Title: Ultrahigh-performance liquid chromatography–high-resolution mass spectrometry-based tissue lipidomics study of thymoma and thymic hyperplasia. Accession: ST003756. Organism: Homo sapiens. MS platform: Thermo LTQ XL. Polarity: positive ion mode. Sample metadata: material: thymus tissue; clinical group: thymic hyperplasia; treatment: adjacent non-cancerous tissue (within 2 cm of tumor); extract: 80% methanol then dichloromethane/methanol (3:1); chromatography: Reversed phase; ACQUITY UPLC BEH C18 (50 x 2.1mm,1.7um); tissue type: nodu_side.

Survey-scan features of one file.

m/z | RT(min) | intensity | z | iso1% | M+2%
811.665 | 10.76 | 1.7e4 | - | - | -
811.601 | 10.77 | 3.8e4 | - | - | -
584.523 | 10.77 | 2.6e4 | 1 | 38 | -
524.538 | 10.77 | 2.2e4 | 1 | 31 | -
502.496 | 10.79 | 2.7e4 | - | - | -
820.582 | 10.80 | 3.4e4 | 1 | 54 | 16
794.604 | 10.80 | 1.2e4 | - | - | -
579.580 | 10.80 | 1.2e4 | 1 | 48 | -
826.629 | 10.82 | 1.9e4 | - | - | -
196.834 | 10.82 | 1.4e4 | - | - | -
888.643 | 10.84 | 1.9e4 | 1 | 57 | -
730.597 | 10.85 | 1.3e4 | 1 | 54 | -
797.571 | 10.85 | 1.2e4 | - | - | -
770.591 | 10.88 | 5.6e4 | 1 | 33 | -
702.563 | 10.88 | 1.6e4 | - | - | -
890.660 | 10.90 | 4.1e4 | 1 | 42 | -
198.719 | 10.90 | 1.3e4 | - | - | -
686.570 | 10.90 | 1.3e4 | - | - | -
827.661 | 10.91 | 3.5e4 | 1 | 46 | -
770.630 | 10.91 | 1.5e4 | - | - | -
862.628 | 10.91 | 1.4e4 | 1 | 67 | -
770.520 | 10.91 | 1.3e4 | 1 | 60 | -
746.556 | 10.91 | 1.3e4 | - | - | -
794.546 | 10.91 | 1.2e4 | - | - | -
771.534 | 10.93 | 1.4e4 | - | - | -
838.686 | 10.93 | 1.3e4 | - | - | -
838.569 | 10.93 | 1.2e4 | - | - | -
865.648 | 10.95 | 8.3e4 | - | - | -
797.588 | 10.95 | 3.9e4 | 1 | 18 | -
771.608 | 10.95 | 1.5e4 | - | - | -
196.837 | 10.96 | 1.8e4 | - | - | -
838.678 | 10.96 | 1.8e4 | - | - | -
838.713 | 10.96 | 1.4e4 | 1 | 61 | -
816.627 | 10.96 | 1.2e4 | - | - | -
770.499 | 10.98 | 1.4e4 | 1 | 46 | -
796.584 | 10.99 | 6.4e4 | - | - | -
629.520 | 11.01 | 1.6e4 | - | - | -
196.839 | 11.01 | 1.5e4 | - | - | -
800.634 | 11.01 | 1.5e4 | - | - | -
770.633 | 11.01 | 1.4e4 | - | - | -
770.541 | 11.02 | 2.5e4 | - | - | -
801.640 | 11.02 | 1.4e4 | - | - | -
753.590 | 11.02 | 1.1e4 | - | - | -
550.554 | 11.04 | 2.6e4 | - | - | -
528.512 | 11.04 | 1.3e4 | - | - | -
866.650 | 11.06 | 2.2e4 | - | - | -
799.638 | 11.07 | 4.1e4 | - | - | -
838.581 | 11.07 | 2.0e4 | 1 | 56 | -
838.696 | 11.07 | 1.6e4 | 1 | 56 | -
752.515 | 11.07 | 1.4e4 | 1 | 44 | -
630.527 | 11.07 | 1.2e4 | - | - | -
838.605 | 11.09 | 3.4e4 | 1 | 50 | -
780.577 | 11.09 | 3.4e4 | 1 | 13 | -
752.533 | 11.09 | 2.6e4 | 1 | 45 | -
839.676 | 11.09 | 1.6e4 | - | - | -
578.560 | 11.10 | 2.7e4 | - | - | -
733.556 | 11.10 | 2.5e4 | - | - | -
758.567 | 11.10 | 1.8e4 | 1 | 49 | -
838.571 | 11.10 | 1.6e4 | 1 | 47 | -
121.122 | 11.12 | 1.3e5 | - | - | -
668.582 | 11.12 | 5.7e4 | 1 | 39 | -
623.618 | 11.12 | 2.9e4 | 1 | 37 | -
713.640 | 11.13 | 3.1e4 | 1 | 53 | -
629.528 | 11.13 | 1.5e4 | - | - | -
732.553 | 11.15 | 7.4e4 | - | - | -
782.567 | 11.18 | 4.5e4 | - | - | -
274.274 | 11.18 | 2.4e4 | - | - | -
113.107 | 11.22 | 9.6e4 | 1 | 5 | -
615.494 | 11.22 | 2.5e4 | 1 | 38 | -
631.468 | 11.22 | 1.7e4 | 1 | 44 | -
783.570 | 11.23 | 2.2e4 | - | - | -
184.073 | 11.25 | 1.4e4 | - | - | -
530.345 | 11.27 | 1.2e4 | - | - | -
113.107 | 11.28 | 1.0e5 | - | - | -
612.546 | 11.28 | 6.9e4 | - | - | -
174.160 | 11.28 | 5.7e4 | 1 | 7 | -
330.336 | 11.28 | 1.5e4 | - | - | -
104.070 | 11.28 | 1.2e4 | - | - | -
429.404 | 11.30 | 5.2e4 | - | - | -
874.665 | 11.30 | 2.9e4 | 1 | 62 | 20
384.346 | 11.30 | 2.7e4 | - | - | -
654.564 | 11.30 | 1.4e4 | 1 | 36 | -
115.122 | 11.32 | 5.6e4 | - | - | -
145.169 | 11.33 | 4.1e4 | - | - | -
116.106 | 11.33 | 1.3e4 | - | - | -
111.091 | 11.35 | 4.8e4 | - | - | -
436.341 | 11.35 | 3.0e4 | 1 | 26 | -
116.143 | 11.35 | 2.4e4 | - | - | -
141.138 | 11.35 | 1.3e4 | - | - | -
358.367 | 11.37 | 1.5e4 | - | - | -
139.122 | 11.38 | 2.2e4 | - | - | -
250.956 | 11.38 | 2.0e4 | - | - | -
117.138 | 11.38 | 1.4e4 | - | - | -
100.111 | 11.38 | 1.2e4 | - | - | -
704.558 | 11.40 | 9.0e4 | 1 | 33 | -
521.538 | 11.40 | 2.5e4 | 1 | 32 | -
641.509 | 11.40 | 1.4e4 | 1 | 42 | -
125.107 | 11.40 | 1.3e4 | - | - | -
184.180 | 11.40 | 1.3e4 | - | - | -
567.581 | 11.42 | 1.1e5 | 1 | 30 | 4
240.268 | 11.42 | 5.7e4 | - | - | -
824.649 | 11.47 | 3.5e4 | 1 | 48 | -
116.070 | 11.47 | 1.6e4 | - | - | -
593.596 | 11.47 | 1.2e4 | 1 | 45 | -
788.511 | 11.50 | 1.6e4 | - | - | -
196.842 | 11.51 | 1.6e4 | - | - | -
780.590 | 11.53 | 6.3e4 | 1 | 49 | -
121.122 | 11.59 | 1.3e5 | - | - | -
762.631 | 11.59 | 1.1e5 | 1 | 46 | 13
788.576 | 11.59 | 9.6e4 | - | - | -
762.565 | 11.59 | 7.6e4 | 1 | 44 | -
789.649 | 11.59 | 7.1e4 | - | - | -
762.537 | 11.59 | 4.7e4 | 1 | 46 | -
762.670 | 11.59 | 3.7e4 | 1 | 51 | -
789.547 | 11.59 | 3.4e4 | - | - | -
763.658 | 11.59 | 1.7e4 | - | - | -
788.563 | 11.61 | 4.9e4 | - | - | -
762.510 | 11.61 | 2.0e4 | 1 | 61 | -
762.707 | 11.61 | 2.0e4 | 1 | 54 | -
763.553 | 11.61 | 1.7e4 | - | - | -
566.549 | 11.62 | 6.9e4 | 1 | 36 | 7
193.864 | 11.62 | 1.3e4 | - | - | -
789.732 | 11.62 | 1.2e4 | - | - | -
196.841 | 11.64 | 2.2e4 | - | - | -
827.631 | 11.64 | 1.8e4 | - | - | -
764.584 | 11.64 | 1.5e4 | - | - | -
764.639 | 11.64 | 1.2e4 | - | - | -
729.561 | 11.65 | 6.7e4 | 1 | 14 | -
190.653 | 11.65 | 2.1e4 | - | - | -
878.566 | 11.65 | 1.4e4 | - | - | -
788.538 | 11.67 | 5.2e4 | - | - | -
762.552 | 11.67 | 3.8e4 | - | - | -
762.681 | 11.67 | 2.7e4 | 1 | 59 | -
762.518 | 11.67 | 2.6e4 | - | - | -
766.611 | 11.67 | 2.4e4 | - | - | -
763.649 | 11.67 | 1.9e4 | - | - | -
762.718 | 11.67 | 1.4e4 | 1 | 62 | -
788.418 | 11.67 | 1.4e4 | 2 | 48 | -
762.482 | 11.67 | 1.3e4 | 1 | 53 | -
762.657 | 11.68 | 3.5e4 | - | - | -
826.628 | 11.68 | 3.0e4 | - | - | -
788.487 | 11.68 | 2.4e4 | - | - | -
790.592 | 11.68 | 1.8e4 | - | - | -
762.476 | 11.68 | 1.6e4 | - | - | -
788.764 | 11.68 | 1.5e4 | - | - | -
762.736 | 11.68 | 1.3e4 | - | - | -
198.711 | 11.68 | 1.3e4 | - | - | -
797.606 | 11.70 | 1.7e4 | - | - | -
762.647 | 11.71 | 4.4e4 | - | - | -
198.715 | 11.71 | 1.6e4 | - | - | -
826.568 | 11.71 | 1.2e4 | - | - | -
788.673 | 11.73 | 5.4e4 | - | - | -
763.579 | 11.73 | 4.6e4 | - | - | -
814.602 | 11.73 | 1.9e4 | 1 | 42 | -
763.557 | 11.73 | 1.3e4 | - | - | -
866.650 | 11.74 | 4.5e4 | - | - | -
789.774 | 11.74 | 1.2e4 | - | - | -
788.545 | 11.76 | 6.3e4 | - | - | -
788.498 | 11.76 | 3.4e4 | - | - | -
823.635 | 11.76 | 1.8e4 | - | - | -
789.732 | 11.76 | 1.7e4 | - | - | -
762.496 | 11.76 | 1.7e4 | - | - | -
762.486 | 11.76 | 1.4e4 | - | - | -
822.596 | 11.77 | 2.8e4 | - | - | -
198.719 | 11.77 | 1.8e4 | - | - | -
788.416 | 11.77 | 1.7e4 | 3 | 153 | -
788.297 | 11.77 | 1.3e4 | 2 | 154 | -
788.853 | 11.77 | 1.3e4 | - | - | -
788.367 | 11.77 | 1.3e4 | - | - | -
788.663 | 11.79 | 9.8e4 | - | - | -
788.929 | 11.79 | 1.2e4 | 2 | 81 | -
788.705 | 11.81 | 3.8e4 | 1 | 44 | -
822.632 | 11.81 | 2.8e4 | - | - | -
196.837 | 11.81 | 2.7e4 | - | - | -
788.789 | 11.81 | 1.9e4 | 1 | 45 | -
789.904 | 11.81 | 1.3e4 | 1 | 62 | -
788.394 | 11.82 | 1.9e4 | 3 | 201 | -
197.407 | 11.82 | 1.7e4 | - | - | -
198.716 | 11.82 | 1.6e4 | - | - | -
788.339 | 11.82 | 1.4e4 | 2 | 112 | -
788.832 | 11.82 | 1.3e4 | 3 | 72 | -
197.156 | 11.84 | 3.5e4 | 2 | 18 | -
283.741 | 11.84 | 2.3e4 | - | - | -
815.670 | 11.84 | 1.4e4 | - | - | -
814.588 | 11.84 | 1.3e4 | - | - | -
788.319 | 11.84 | 1.2e4 | 1 | 69 | -
789.651 | 11.85 | 8.3e4 | 1 | 29 | -
823.599 | 11.85 | 1.5e4 | - | - | -
788.382 | 11.85 | 1.3e4 | 2 | 95 | -
788.307 | 11.85 | 1.3e4 | 2 | 146 | -
788.287 | 11.85 | 1.1e4 | - | - | -
788.509 | 11.87 | 4.5e4 | 1 | 54 | 19
788.731 | 11.87 | 3.8e4 | 1 | 38 | -
789.733 | 11.87 | 1.8e4 | - | - | -
197.282 | 11.87 | 1.4e4 | - | - | -
762.526 | 11.87 | 1.3e4 | - | - | -
788.902 | 11.87 | 1.3e4 | 2 | 70 | -
814.560 | 11.87 | 1.3e4 | - | - | -
811.578 | 11.87 | 1.3e4 | - | - | -
788.940 | 11.87 | 1.3e4 | 2 | 86 | -
